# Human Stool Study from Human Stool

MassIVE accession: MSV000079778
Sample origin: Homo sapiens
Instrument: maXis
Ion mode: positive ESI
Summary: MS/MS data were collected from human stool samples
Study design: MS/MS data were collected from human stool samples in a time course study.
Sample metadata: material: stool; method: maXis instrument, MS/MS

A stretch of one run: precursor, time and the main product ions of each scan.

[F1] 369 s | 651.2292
102.0670 : 62
117.0314 : 93
133.0831 : 108
144.0787 : 50
145.0275 : 317
145.0764 : 51
146.0323 : 131
154.0676 : 41
159.1064 : 50
161.0661 : 45
166.0946 : 48
177.0531 : 999
177.1106 : 145
178.0547 : 188
246.1074 : 49
259.0940 : 82
261.9879 : 46
290.0662 : 45
307.1075 : 71
350.0995 : 145
351.1211 : 58
362.1791 : 47
389.0845 : 45
433.1404 : 45
449.5172 : 44
457.1738 : 291
458.1738 : 71
475.1683 : 102
476.1608 : 47
476.2646 : 44
482.1559 : 48
499.1787 : 44
527.1781 : 52
551.3933 : 54
648.3571 : 53
651.2227 : 61

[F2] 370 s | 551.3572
126.0912 : 45
133.0838 : 62
136.1114 : 24
137.0624 : 24
141.0777 : 22
144.0751 : 28
147.0684 : 20
166.0860 : 45
177.1096 : 41
180.1042 : 22
181.1100 : 20
221.1359 : 21
241.1663 : 24
285.1557 : 41
299.1740 : 332
300.1812 : 632
301.1467 : 22
301.1881 : 564
301.2410 : 26
302.1903 : 152
337.1761 : 26
424.2565 : 56
425.2645 : 140
426.2726 : 999
427.2771 : 201
428.2788 : 48
549.3441 : 118
551.3554 : 366

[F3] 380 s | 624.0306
351.9606 : 21
393.9720 : 49
455.9866 : 42
475.9912 : 44
477.9903 : 66
540.0057 : 131
541.0061 : 23
558.0142 : 57
622.0280 : 999
624.0315 : 29

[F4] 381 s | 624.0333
267.9417 : 21
291.9398 : 22
331.9527 : 35
393.9699 : 36
413.9774 : 27
415.9743 : 21
455.9880 : 40
475.9936 : 37
477.9913 : 56
540.0060 : 106
541.0050 : 20
558.0126 : 57
622.0292 : 999
624.0360 : 34

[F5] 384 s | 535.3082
119.0820 : 104
124.0790 : 200
130.0409 : 114
133.0885 : 118
145.0293 : 160
151.0584 : 108
159.9287 : 114
166.0929 : 114
177.0567 : 400
228.0425 : 111
233.0493 : 104
240.1025 : 104
253.1276 : 108
257.0834 : 181
290.0982 : 116
292.0686 : 114
300.0511 : 123
303.1837 : 114
323.0548 : 111
329.1261 : 111
335.1350 : 184
359.2514 : 111
378.0772 : 120
391.1158 : 174
392.7258 : 106
401.0974 : 126
402.1012 : 116
419.0489 : 116
428.2214 : 123
430.3217 : 126
451.0673 : 125
451.2102 : 108
460.2538 : 120
474.2002 : 143
514.3044 : 142
535.3032 : 999

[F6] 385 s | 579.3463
102.0657 : 621
133.0872 : 863
139.1182 : 611
145.0308 : 698
146.0892 : 805
152.0323 : 640
155.0966 : 873
159.1127 : 698
166.0892 : 718
180.1051 : 999
181.0934 : 650
187.1485 : 737
219.1231 : 727
239.0656 : 640
256.0932 : 621
272.1500 : 708
303.1373 : 660
329.2884 : 611
338.0533 : 611
342.9979 : 621
347.0630 : 650
352.0861 : 640
360.1525 : 601
376.9302 : 611
379.2067 : 601
391.1158 : 737
391.1462 : 805
392.1082 : 698
402.9945 : 601
444.1958 : 718
451.2365 : 698
459.1117 : 669
474.7544 : 815
519.8776 : 737
533.5035 : 718
577.3253 : 660

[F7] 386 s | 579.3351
102.0657 : 158
109.0617 : 92
125.0173 : 94
129.1018 : 107
133.0838 : 185
134.0908 : 100
137.0605 : 95
145.0322 : 127
147.0349 : 106
163.0863 : 116
169.1321 : 92
174.0506 : 94
177.0548 : 115
177.1136 : 95
190.1324 : 112
203.0316 : 97
219.0759 : 101
219.1230 : 100
236.0814 : 92
252.2018 : 112
255.0635 : 97
271.0983 : 121
301.1241 : 112
309.1141 : 92
353.0515 : 94
361.2094 : 95
391.1118 : 119
394.8557 : 94
400.2975 : 97
412.7937 : 109
430.0784 : 113
432.2040 : 98
468.1359 : 100
495.2728 : 95
525.2484 : 112
579.3380 : 999

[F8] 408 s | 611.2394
133.0646 : 30
147.0800 : 35
149.0590 : 24
295.1317 : 50
296.1350 : 22
314.1060 : 50
317.1150 : 999
318.1176 : 264
319.1305 : 217
351.0899 : 56
353.1023 : 24
484.2437 : 60

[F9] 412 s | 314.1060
78.0409 : 121
91.0565 : 113
93.0736 : 89
103.0481 : 95
105.0701 : 89
107.0463 : 106
121.0645 : 87
122.0680 : 80
133.0653 : 999
136.9697 : 80
140.9945 : 87
147.0750 : 271
149.0583 : 196
154.9853 : 80
171.0168 : 82
185.0264 : 243
187.0789 : 116
203.0384 : 629
203.0775 : 95
205.0181 : 279
215.9920 : 82
221.0475 : 325
223.0270 : 238
236.1397 : 97
237.0386 : 93
237.1028 : 85
237.1579 : 87
239.0571 : 113
241.0320 : 154
247.0641 : 83
262.0796 : 96
266.9255 : 82
272.1731 : 83
296.1937 : 107
299.0537 : 85
309.0480 : 95

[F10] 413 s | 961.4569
177.0547 : 999
285.1195 : 103
288.2158 : 104
295.1317 : 130
317.1354 : 159
339.1509 : 126
411.1558 : 138
417.2039 : 108
482.1942 : 104
492.2407 : 153
493.2524 : 122
518.2239 : 201
526.1841 : 111
536.2389 : 213
537.2424 : 161
543.2198 : 107
544.1935 : 130
560.2692 : 121
561.2940 : 134
609.3729 : 136
624.3018 : 199
625.3340 : 190
642.3115 : 129
658.2986 : 102
661.3333 : 120
668.2808 : 287
669.2933 : 105
686.3110 : 103
688.3124 : 111
692.2741 : 107
785.4062 : 216
786.4474 : 143
818.3618 : 467
819.3596 : 306
943.4515 : 102
961.4526 : 557

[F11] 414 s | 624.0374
331.9536 : 49
393.9706 : 28
413.9720 : 34
415.9748 : 28
455.9869 : 39
475.9932 : 38
477.9930 : 67
540.0067 : 130
541.0042 : 27
558.0186 : 61
622.0291 : 999
624.0343 : 22

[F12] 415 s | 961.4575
145.0284 : 161
155.0665 : 241
177.0552 : 999
177.0986 : 119
178.0563 : 177
179.0609 : 116
285.1103 : 216
367.1613 : 127
369.1217 : 183
411.1541 : 185
412.1611 : 130
439.0913 : 113
456.2414 : 145
492.2572 : 238
510.2556 : 206
511.2518 : 155
519.2438 : 122
528.1202 : 117
536.2434 : 314
543.2084 : 199
560.2759 : 289
591.3519 : 225
624.2977 : 250
625.3193 : 135
668.3018 : 210
669.3039 : 153
693.2866 : 153
695.3000 : 124
768.4010 : 117
785.4114 : 116
800.3521 : 119
818.3607 : 694
819.3649 : 399
943.4500 : 117
959.4601 : 150
961.4568 : 527

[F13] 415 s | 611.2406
104.0494 : 22
133.0833 : 24
135.8205 : 24
144.0662 : 22
145.0280 : 37
147.0807 : 32
166.0802 : 22
177.0511 : 65
177.1122 : 34
179.1062 : 22
181.1069 : 23
248.0429 : 24
259.7677 : 24
295.2604 : 27
311.1776 : 22
314.1124 : 24
317.1135 : 999
318.1158 : 238
319.1297 : 215
319.8597 : 22
320.1245 : 37
321.1279 : 26
321.2334 : 25
331.1596 : 29
332.1671 : 26
356.1238 : 24
363.1124 : 22
369.1625 : 23
484.2390 : 83
485.2444 : 27
497.0513 : 23
546.2601 : 22
562.9480 : 26
563.6085 : 22
569.4277 : 26
609.3165 : 28

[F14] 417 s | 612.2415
94.0715 : 23
102.0648 : 35
133.0873 : 44
167.8421 : 21
177.0624 : 25
177.1165 : 35
188.0960 : 29
317.1136 : 999
318.1179 : 221
319.1268 : 189
320.0634 : 29
320.1300 : 31
468.2473 : 24
472.1464 : 24
485.2368 : 21
609.3342 : 29

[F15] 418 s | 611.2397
108.0842 : 22
121.0664 : 38
128.8717 : 22
144.1116 : 21
146.0917 : 20
177.0533 : 58
180.1087 : 23
305.1793 : 26
309.1857 : 21
317.1143 : 999
318.1183 : 226
318.1686 : 20
319.1296 : 130
319.6927 : 22
320.1336 : 32
321.1435 : 33
330.0876 : 23
343.1696 : 28

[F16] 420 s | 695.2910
102.0721 : 39
124.0857 : 32
134.0379 : 31
137.1767 : 35
147.1169 : 29
148.0720 : 272
149.0770 : 72
177.0583 : 71
180.1024 : 109
181.1045 : 71
202.0834 : 999
203.0850 : 70
219.1113 : 30
221.0221 : 32
283.1783 : 73
302.1310 : 32
307.1512 : 30
325.1505 : 49
327.1670 : 501
327.2299 : 49
328.1668 : 68
328.2613 : 34
331.1125 : 33
331.1487 : 33
358.1597 : 32
369.1392 : 40
391.1068 : 50
401.1873 : 31
425.0915 : 31
462.0082 : 32
507.7395 : 33
521.0885 : 31
528.1499 : 34
586.1794 : 44
588.2930 : 34
603.3247 : 31

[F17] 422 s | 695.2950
119.0495 : 58
122.0261 : 50
126.0931 : 48
140.0905 : 47
146.0916 : 49
148.0718 : 234
148.1845 : 56
169.2200 : 53
173.0843 : 48
177.0541 : 77
178.0621 : 78
180.1022 : 101
188.8464 : 45
202.0828 : 999
203.0875 : 195
204.0895 : 48
205.0930 : 76
206.0422 : 49
212.1413 : 45
241.2403 : 49
285.1159 : 54
287.1420 : 50
305.1756 : 45
325.1529 : 57
327.1714 : 358
328.1668 : 132
400.0112 : 47
413.2220 : 46
432.0470 : 48
462.1448 : 50
477.2417 : 47
532.6727 : 47
540.7776 : 48
570.2673 : 48
588.1633 : 55
614.2418 : 47

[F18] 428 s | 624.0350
331.9521 : 29
393.9712 : 50
413.9749 : 33
415.9752 : 27
455.9846 : 39
457.9888 : 20
475.9930 : 31
477.9904 : 45
540.0069 : 128
558.0149 : 28
622.0286 : 999
624.0355 : 31

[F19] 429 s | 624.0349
331.9557 : 29
351.9601 : 21
393.9668 : 43
413.9697 : 22
415.9670 : 22
455.9905 : 28
475.9946 : 49
477.9892 : 66
478.9871 : 24
540.0062 : 168
541.0023 : 28
558.0146 : 56
622.0294 : 999
624.0320 : 27

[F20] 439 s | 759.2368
155.0868 : 101
181.0515 : 119
191.0244 : 103
254.9812 : 95
271.0069 : 95
283.1749 : 150
285.1109 : 106
295.1273 : 117
299.1327 : 143
329.1011 : 122
332.9709 : 125
339.1216 : 109
365.0585 : 119
365.1304 : 104
391.1152 : 999
391.1660 : 125
391.9779 : 130
392.1163 : 363
395.9945 : 111
399.4628 : 96
421.1090 : 124
437.0529 : 108
444.1082 : 121
453.0797 : 96
454.0322 : 116
466.2180 : 114
478.6738 : 96
491.1441 : 108
500.1896 : 124
533.1871 : 98
541.9806 : 103
557.3246 : 101
601.6906 : 111
611.5505 : 125
659.6151 : 111
702.1993 : 103

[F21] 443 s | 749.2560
91.0519 : 54
107.0821 : 50
112.0883 : 69
124.0812 : 50
129.0531 : 120
145.0289 : 239
146.0304 : 83
177.0537 : 999
178.0591 : 142
183.1429 : 54
209.0893 : 51
225.1668 : 53
231.0664 : 89
257.0801 : 213
258.0866 : 50
259.0992 : 134
271.0788 : 54
273.1577 : 56
307.0328 : 51
315.0804 : 69
325.1104 : 54
331.1342 : 50
350.2476 : 51
363.1262 : 72
381.1346 : 56
391.1099 : 52
392.1214 : 50
412.1281 : 50
461.2651 : 54
489.5768 : 52
496.1255 : 62
523.1642 : 58
532.7739 : 50
576.3882 : 58
622.0206 : 67
729.3622 : 52

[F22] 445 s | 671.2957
102.0678 : 88
141.0970 : 85
147.0592 : 79
161.0620 : 91
177.0543 : 175
180.1000 : 125
187.1105 : 106
202.0813 : 85
212.0459 : 84
220.0953 : 93
240.9411 : 80
246.0755 : 999
247.0783 : 379
247.1422 : 104
248.0885 : 142
253.1499 : 79
256.1538 : 87
264.0859 : 110
271.1396 : 158
299.1414 : 541
300.1385 : 306
300.1995 : 82
301.1524 : 896
302.1545 : 111
340.0594 : 84
378.1228 : 91
396.1417 : 339
397.1433 : 102
413.2587 : 116
437.0238 : 98
517.0040 : 87
528.1889 : 143
529.2498 : 88
573.3051 : 81
638.3929 : 80
671.2902 : 100

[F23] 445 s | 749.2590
83.0659 : 69
93.0698 : 69
117.0347 : 150
145.0269 : 195
175.0788 : 56
177.0542 : 999
178.0560 : 99
199.0887 : 71
227.1069 : 51
229.0973 : 51
245.0872 : 83
257.0851 : 150
259.0975 : 56
286.1172 : 80
300.1478 : 65
332.2024 : 56
337.2026 : 59
369.1371 : 80
381.1302 : 65
413.2870 : 58
415.2573 : 53
434.1198 : 52
455.8808 : 76
467.3389 : 66
472.2936 : 56
491.5803 : 54
501.1859 : 52
505.5251 : 51
524.3199 : 56
538.3126 : 61
600.2920 : 64
616.6340 : 55
637.3036 : 60
670.2662 : 53
715.2806 : 56
717.3165 : 52

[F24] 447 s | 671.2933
117.0928 : 151
119.0887 : 116
126.1090 : 118
133.1465 : 105
145.0247 : 182
163.1475 : 105
177.0591 : 427
180.1046 : 139
241.7813 : 103
246.0739 : 999
248.1120 : 108
257.1380 : 98
264.0948 : 125
270.1112 : 143
282.1469 : 120
285.1081 : 128
299.1399 : 409
300.1431 : 195
301.1529 : 920
301.2132 : 135
302.1547 : 220
345.1812 : 103
348.2644 : 112
359.1691 : 102
363.2491 : 108
384.0923 : 125
396.1479 : 463
397.1537 : 146
398.1613 : 115
448.7030 : 103
479.0830 : 123
484.7208 : 115
529.2064 : 138
546.2202 : 108
655.2833 : 105
669.2687 : 102

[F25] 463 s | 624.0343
393.9688 : 39
413.9740 : 39
415.9727 : 26
455.9858 : 22
475.9900 : 44
477.9906 : 64
540.0051 : 124
541.0039 : 24
558.0113 : 40
622.0281 : 999
624.0331 : 22

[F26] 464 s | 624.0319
331.9544 : 41
393.9706 : 36
413.9775 : 30
455.9885 : 31
475.9943 : 39
477.9915 : 75
540.0035 : 139
541.0080 : 22
558.0170 : 65
622.0293 : 999
624.0349 : 20

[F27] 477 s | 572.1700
125.0619 : 121
126.8309 : 144
145.0251 : 381
151.0303 : 152
153.8170 : 161
154.0883 : 121
155.0769 : 209
160.0445 : 114
161.0595 : 193
166.0956 : 118
175.0710 : 146
177.0536 : 999
183.1027 : 121
212.0575 : 121
213.9955 : 118
215.0611 : 123
225.0476 : 116
245.0654 : 125
253.0853 : 176
255.2035 : 125
266.1596 : 114
269.0298 : 135
285.1138 : 218
285.1609 : 112
303.2448 : 119
369.1434 : 150
388.1049 : 136
392.0425 : 131
408.0899 : 133
410.0717 : 165
425.0899 : 512
426.0975 : 116
443.0988 : 248
461.1100 : 294
462.1053 : 119
570.3090 : 119

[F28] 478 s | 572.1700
130.0840 : 133
145.0281 : 594
146.0295 : 167
151.0439 : 124
153.9798 : 119
161.0589 : 245
177.0542 : 999
177.1100 : 133
178.0510 : 112
179.0610 : 117
200.9886 : 114
214.9999 : 102
215.1077 : 100
219.0644 : 100
222.0667 : 119
253.0942 : 111
283.0925 : 123
285.1070 : 262
286.1055 : 116
288.1483 : 141
332.0394 : 116
355.1265 : 100
388.1033 : 192
388.7419 : 109
392.0606 : 107
397.1074 : 180
407.0796 : 162
409.0870 : 182
410.0716 : 209
411.0715 : 124
425.0934 : 356
443.1013 : 557
444.1121 : 163
461.1130 : 289
505.2526 : 155
539.4154 : 102

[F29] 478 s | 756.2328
145.0277 : 38
161.0588 : 24
177.0544 : 300
178.0558 : 32
245.0767 : 38
285.1117 : 60
301.0771 : 24
369.1310 : 73
371.1410 : 23
388.1064 : 126
388.1973 : 20
389.1147 : 28
391.1145 : 999
392.1171 : 146
393.1232 : 21
397.1099 : 256
398.1115 : 39
407.0776 : 20
409.1258 : 42
425.0927 : 62
443.0985 : 73
444.1048 : 20
461.1030 : 45
462.1122 : 28
572.1702 : 42
572.6718 : 23
573.1798 : 27
599.1586 : 25

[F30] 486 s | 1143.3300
111.0427 : 57
155.0733 : 70
177.0637 : 63
253.0835 : 57
269.0438 : 63
284.1971 : 58
286.0835 : 63
342.1739 : 57
344.1033 : 59
360.0319 : 58
369.1353 : 72
407.0746 : 85
411.1429 : 144
411.2545 : 81
425.0909 : 100
426.9597 : 60
430.6973 : 58
443.1007 : 257
444.0984 : 83
461.1137 : 64
551.6486 : 60
578.1603 : 58
581.6929 : 63
596.1982 : 62
602.1374 : 90
617.5128 : 59
761.1966 : 63
775.2050 : 999
776.2034 : 488
776.7219 : 60
777.2028 : 191
793.2143 : 666
794.2102 : 445
795.2278 : 217
796.2234 : 75
797.2087 : 60

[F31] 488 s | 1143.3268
141.0575 : 82
155.0697 : 138
177.0522 : 67
369.1286 : 75
397.1184 : 61
404.0761 : 59
407.0776 : 90
411.1452 : 165
411.2434 : 61
411.6639 : 86
425.0886 : 155
426.0896 : 81
426.1157 : 83
443.0959 : 187
461.1138 : 72
572.6714 : 67
583.1158 : 91
584.1330 : 82
601.1392 : 67
601.1970 : 81
603.1541 : 61
619.1577 : 86
625.1122 : 60
761.2175 : 74
775.2042 : 999
775.4116 : 62
776.2097 : 439
777.2178 : 139
778.1841 : 65
779.2326 : 70
791.1750 : 85
793.2089 : 749
794.2161 : 434
795.2111 : 70
796.1586 : 63
822.2787 : 75

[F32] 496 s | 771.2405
109.0619 : 44
117.0307 : 42
145.0265 : 143
146.0351 : 55
149.0565 : 66
177.0538 : 391
178.0574 : 68
178.0808 : 46
199.0349 : 77
237.0599 : 42
241.0522 : 45
249.8180 : 45
349.7680 : 46
368.2057 : 46
375.1331 : 55
381.1447 : 47
403.1089 : 132
420.0221 : 42
437.1896 : 187
438.1913 : 107
474.9453 : 46
525.1550 : 69
526.1669 : 43
546.1454 : 54
571.9160 : 43
577.1930 : 64
578.1828 : 59
595.1901 : 66
596.1923 : 119
602.2025 : 45
608.8497 : 46
621.1779 : 186
622.1776 : 85
629.1722 : 77
662.2518 : 44
771.2389 : 999

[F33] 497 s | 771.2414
145.0268 : 340
177.0544 : 847
178.0602 : 117
259.1031 : 53
267.0784 : 53
282.0871 : 51
285.1200 : 64
299.0928 : 63
303.1827 : 65
309.0887 : 54
339.1183 : 62
377.1277 : 72
403.1158 : 183
407.0880 : 52
427.0752 : 53
437.1981 : 105
438.1935 : 60
445.7438 : 51
455.7835 : 50
525.1553 : 175
526.1578 : 178
559.1437 : 70
562.1594 : 55
577.1813 : 87
578.1910 : 106
579.1985 : 58
593.1614 : 74
595.2064 : 90
596.2072 : 50
619.1891 : 51
621.1765 : 212
622.1725 : 67
622.9440 : 53
629.2008 : 51
647.1823 : 79
771.2420 : 999

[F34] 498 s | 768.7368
145.0294 : 165
146.0318 : 168
149.0608 : 103
161.0571 : 70
175.1146 : 66
177.0549 : 999
178.0566 : 200
189.0435 : 76
285.1096 : 69
291.0457 : 68
351.0298 : 66
356.1918 : 72
396.1808 : 70
403.1169 : 183
405.1252 : 65
413.0985 : 72
417.1393 : 70
437.0893 : 74
437.1899 : 294
443.2000 : 69
466.1154 : 65
525.1519 : 131
559.1244 : 101
577.1741 : 158
578.1755 : 73
584.1508 : 82
584.6719 : 100
595.2032 : 118
611.1585 : 84
613.2235 : 65
621.1713 : 205
629.1799 : 109
629.2357 : 72
630.1719 : 74
638.1682 : 67
647.1915 : 69

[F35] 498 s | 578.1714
117.0328 : 230
125.0420 : 138
145.0283 : 469
170.0540 : 126
171.1158 : 129
177.0556 : 999
178.0571 : 138
178.9947 : 135
180.1000 : 131
200.0830 : 151
217.0568 : 151
273.1153 : 165
274.1478 : 133
277.0219 : 138
278.2209 : 138
290.9830 : 151
299.2155 : 133
303.2070 : 144
309.0625 : 140
339.2098 : 149
344.2033 : 133
355.0972 : 156
361.1761 : 140
368.0527 : 135
403.1069 : 156
423.0345 : 131
425.0877 : 228
435.2392 : 131
437.2023 : 144
438.1030 : 210
442.2799 : 144
449.0948 : 131
462.0773 : 144
491.6556 : 194
513.3004 : 140
522.8604 : 147

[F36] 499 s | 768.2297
68.8845 : 73
136.0942 : 67
145.0289 : 270
155.0895 : 72
160.1679 : 86
177.0531 : 999
177.0878 : 78
178.0523 : 97
179.0533 : 110
199.0336 : 73
226.0600 : 70
307.0787 : 95
341.0650 : 71
357.0704 : 71
403.1138 : 117
413.0533 : 80
425.0781 : 71
437.1986 : 103
438.1912 : 88
455.1075 : 72
479.1035 : 72
499.1302 : 105
522.1610 : 72
522.8698 : 76
525.1481 : 130
526.1566 : 92
530.1721 : 79
541.1129 : 72
543.3752 : 68
559.1289 : 69
577.1940 : 77
595.1802 : 117
596.1930 : 101
621.1696 : 159
677.2895 : 68
693.4995 : 70

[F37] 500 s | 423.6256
117.0316 : 214
136.1198 : 145
140.0626 : 120
145.0284 : 330
145.0679 : 124
149.0595 : 191
177.0529 : 999
177.0931 : 149
178.0608 : 202
187.1924 : 136
198.0275 : 124
199.0447 : 132
203.0775 : 139
209.9097 : 118
211.0719 : 120
213.0518 : 210
241.0896 : 138
243.0442 : 118
245.0097 : 134
251.0862 : 151
254.9658 : 122
255.0673 : 120
269.1057 : 118
277.1115 : 155
299.2432 : 118
313.2056 : 174
317.0580 : 170
328.0841 : 157
353.0066 : 118
359.2385 : 180
367.0459 : 128
368.0576 : 136
371.8311 : 122
406.0939 : 128
415.0554 : 122
419.0254 : 134

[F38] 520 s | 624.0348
331.9521 : 34
351.9576 : 45
393.9705 : 37
413.9746 : 37
415.9729 : 23
455.9887 : 27
457.9787 : 31
475.9917 : 45
477.9902 : 91
540.0078 : 175
541.0032 : 37
558.0198 : 23
622.0286 : 999
624.0301 : 29

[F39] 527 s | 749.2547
118.8890 : 49
145.0286 : 280
151.1097 : 50
155.0655 : 59
164.1491 : 54
172.0607 : 57
176.0704 : 53
177.0265 : 54
177.0531 : 999
178.0622 : 88
219.1024 : 50
231.0660 : 232
253.0580 : 51
257.0782 : 172
258.0832 : 79
259.1003 : 63
260.1009 : 51
261.1149 : 51
269.0762 : 52
285.1131 : 88
286.1130 : 49
295.1134 : 62
297.0762 : 61
313.1195 : 59
335.1249 : 60
363.1115 : 54
369.1314 : 71
381.1253 : 132
383.1339 : 50
385.1482 : 54
407.0348 : 59
457.2437 : 56
492.1000 : 74
560.7615 : 53
576.1495 : 48
645.2006 : 50

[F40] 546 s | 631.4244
79.0203 : 118
112.0463 : 106
140.0670 : 110
142.0288 : 116
151.0390 : 128
160.8174 : 108
170.9466 : 116
171.0350 : 101
177.0637 : 135
201.8524 : 128
259.1234 : 150
271.1545 : 115
288.0942 : 104
288.1887 : 115
300.0100 : 104
305.9681 : 139
311.9040 : 125
335.1896 : 999
336.1853 : 144
344.2767 : 104
351.1493 : 115
353.1989 : 678
353.2712 : 103
354.2006 : 395
357.2035 : 133
365.2177 : 111
367.1805 : 101
380.0086 : 101
381.2030 : 101
391.1086 : 99
461.1501 : 99
482.7050 : 108
495.3335 : 116
499.2875 : 111
509.1292 : 106
514.6113 : 99
